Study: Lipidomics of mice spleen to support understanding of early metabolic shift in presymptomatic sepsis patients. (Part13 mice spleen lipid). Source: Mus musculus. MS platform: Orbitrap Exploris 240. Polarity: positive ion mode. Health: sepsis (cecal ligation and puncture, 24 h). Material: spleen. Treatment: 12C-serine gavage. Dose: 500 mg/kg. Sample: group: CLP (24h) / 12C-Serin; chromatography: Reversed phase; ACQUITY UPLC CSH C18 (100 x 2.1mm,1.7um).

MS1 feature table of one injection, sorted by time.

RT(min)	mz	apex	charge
5.91	368.389	5.1e5	1
5.91	517.902	4.7e5	2
5.93	792.552	3.1e5	1
5.94	760.512	1.1e6	1
5.96	790.212	1.9e6	1
5.96	745.154	3.6e5	1
5.96	767.135	2.4e5	-
5.97	804.226	8.3e5	1
5.97	783.110	6.3e5	1
5.97	778.536	6.0e5	1
5.97	818.240	4.9e5	1
5.98	692.523	3.4e5	1
5.99	698.274	2.6e5	1
6.04	972.164	3.5e5	1
6.07	730.245	7.8e5	1
6.08	686.186	2.8e6	-
6.08	595.136	2.2e6	1
6.08	828.552	1.3e6	-
6.08	723.143	9.9e5	1
6.08	890.521	3.0e5	-
6.09	687.185	2.3e6	1
6.09	744.261	4.8e5	1
6.13	875.177	2.6e6	-
6.13	896.299	2.4e6	-
6.13	213.065	1.0e6	-
6.13	223.063	9.9e5	-
6.14	901.261	1.1e6	-
6.14	906.256	1.1e6	-
6.16	359.029	2.9e6	-
6.16	877.261	2.9e6	-
6.16	445.120	2.3e6	1
6.16	884.280	1.6e6	-
6.16	212.816	1.2e6	-
6.16	914.197	1.0e6	-
6.16	361.025	8.2e5	-
6.16	837.230	8.0e5	-
6.17	371.101	3.0e6	1
6.17	891.275	2.9e6	-
6.17	864.266	2.8e6	1
6.17	268.978	2.5e6	-
6.17	857.201	2.2e6	-
6.17	858.201	2.0e6	-
6.17	429.089	1.9e6	1
6.17	212.566	1.8e6	-
6.17	285.010	1.7e6	-
6.17	225.043	1.6e6	-
6.17	308.026	1.4e6	-
6.17	738.507	1.1e6	-
6.17	212.810	1.1e6	-
6.17	212.559	1.0e6	-
6.17	227.449	9.4e5	-
6.17	281.052	9.0e5	-
6.17	213.060	7.1e5	-
6.18	832.584	2.7e6	1
6.18	876.177	1.4e6	-
6.18	227.022	8.5e5	-
6.18	213.315	6.1e5	-
6.19	718.538	1.1e6	-
6.22	564.251	1.5e6	1
6.24	521.137	3.5e5	-
6.25	610.188	4.4e5	-
6.25	719.540	3.8e5	-
6.26	376.295	5.0e5	2
6.26	654.248	4.7e5	1
6.26	611.187	3.3e5	-
6.26	778.536	2.4e5	-
6.27	582.473	1.7e6	1
6.27	751.583	1.1e6	1
6.27	519.139	9.7e5	1
6.27	728.231	8.3e5	-
6.27	609.189	6.0e5	-
6.27	716.230	5.7e5	-
6.27	690.183	3.3e5	-
6.30	758.276	8.2e5	1
6.31	707.169	1.4e6	1
6.31	563.074	7.5e5	1
6.31	579.106	6.1e5	1
6.31	729.230	4.8e5	-
6.31	890.575	3.9e5	1
6.31	288.922	3.0e5	-
6.31	717.229	2.8e5	-
6.32	763.323	2.4e5	-
6.32	786.579	2.3e5	-
6.33	804.551	1.1e6	1
6.33	802.164	3.5e5	-
6.34	726.530	2.6e6	1
6.34	912.197	1.8e6	1
6.34	865.228	1.2e6	1
6.34	681.472	1.1e6	1
6.34	739.526	6.0e5	-
6.34	729.123	3.6e5	1
6.34	858.130	3.4e5	-
6.34	803.160	3.3e5	1
6.34	843.152	3.2e5	1
6.34	724.514	3.0e5	-
6.34	954.242	2.7e5	1
6.34	725.516	2.5e5	-
6.34	719.428	2.4e5	-
6.34	526.431	2.4e5	-
6.35	819.172	1.2e6	-
6.35	820.173	1.0e6	1
6.35	968.260	5.3e5	1
6.35	801.162	4.0e5	-
6.35	866.524	2.8e5	1
6.36	740.548	1.8e6	1
6.36	768.552	1.7e6	1
6.36	864.228	1.3e6	-
6.36	940.229	5.8e5	1
6.36	857.129	3.3e5	-
6.36	628.193	2.5e5	-
6.37	841.154	4.6e5	1
6.37	878.242	4.1e5	1
6.37	859.128	2.6e5	-
6.37	868.227	2.6e5	-
6.39	786.528	5.5e5	1
6.39	986.215	4.7e5	1
6.40	714.507	6.4e5	1
6.43	450.431	9.2e5	1
6.45	856.585	4.6e5	1
6.45	413.299	2.5e5	1
6.46	522.150	1.4e6	1
6.46	654.247	3.2e5	1
6.46	895.259	2.4e5	-
6.47	760.201	1.5e6	1
6.47	892.259	5.5e5	1
6.48	560.903	3.8e5	1
6.49	627.216	2.1e6	1
6.50	894.257	5.4e5	-
6.51	871.570	7.6e5	-
6.51	670.240	4.4e5	1
6.51	593.158	4.2e5	-
6.51	888.595	3.3e5	-
6.51	594.158	2.8e5	-
6.52	893.549	2.4e5	-
6.54	716.229	1.4e6	1
6.54	566.073	3.6e5	-
6.54	476.004	3.2e5	-
6.55	758.276	3.0e6	1
6.55	202.078	2.9e6	1
6.55	769.140	5.9e5	1
6.55	612.164	4.3e5	1
6.55	727.234	3.9e5	-
6.55	684.203	3.5e5	-
6.55	459.362	2.7e5	-
6.56	563.074	2.1e6	1
6.56	579.106	1.7e6	1
6.56	703.150	5.7e5	1
6.56	774.252	2.4e5	-
6.57	651.145	2.1e6	1
6.57	655.195	7.5e5	1
6.57	475.003	7.5e5	-
6.57	736.242	3.5e5	-
6.57	889.599	2.5e5	-
6.57	791.121	2.4e5	-
6.58	728.230	2.1e6	1
6.58	203.086	7.1e5	-
6.58	376.396	7.0e5	-
6.58	792.576	6.7e5	1
6.58	775.549	4.3e5	-
6.58	872.573	4.2e5	-
6.58	368.425	2.4e5	-
6.59	798.528	1.6e6	1
6.60	741.560	3.7e5	-
6.60	914.612	2.8e5	1
6.61	742.561	2.5e6	1
6.61	912.197	2.1e6	1
6.61	738.506	9.6e5	1
6.61	778.537	3.5e5	-
6.61	722.511	3.3e5	-
6.61	897.586	3.2e5	1
6.61	747.516	2.9e5	-
6.61	776.521	2.6e5	1
6.61	569.541	2.6e5	-
6.62	794.570	2.8e6	1
6.62	812.544	1.2e6	1
6.62	371.241	4.9e5	1
6.62	786.531	4.7e5	-
6.62	836.544	3.8e5	1
6.62	785.579	3.2e5	-
6.62	338.342	2.5e5	-
6.63	730.538	2.2e6	1
6.63	706.539	9.9e5	1
6.63	718.537	6.5e5	1
6.64	858.601	1.8e6	1
6.64	659.491	5.2e5	2
6.64	746.513	4.9e5	-
6.64	715.510	4.4e5	-
6.64	842.590	3.7e5	1
6.64	752.521	3.6e5	1
6.64	810.529	2.4e5	1
6.65	824.544	7.3e5	1
6.65	770.530	4.4e5	1
6.65	331.248	3.8e5	-
6.65	747.562	3.3e5	-
6.65	214.918	3.3e5	-
6.65	820.586	2.4e5	-
6.66	716.559	1.5e6	1
6.66	986.217	3.3e5	-
6.68	371.265	2.7e6	2
6.68	762.507	2.4e6	1
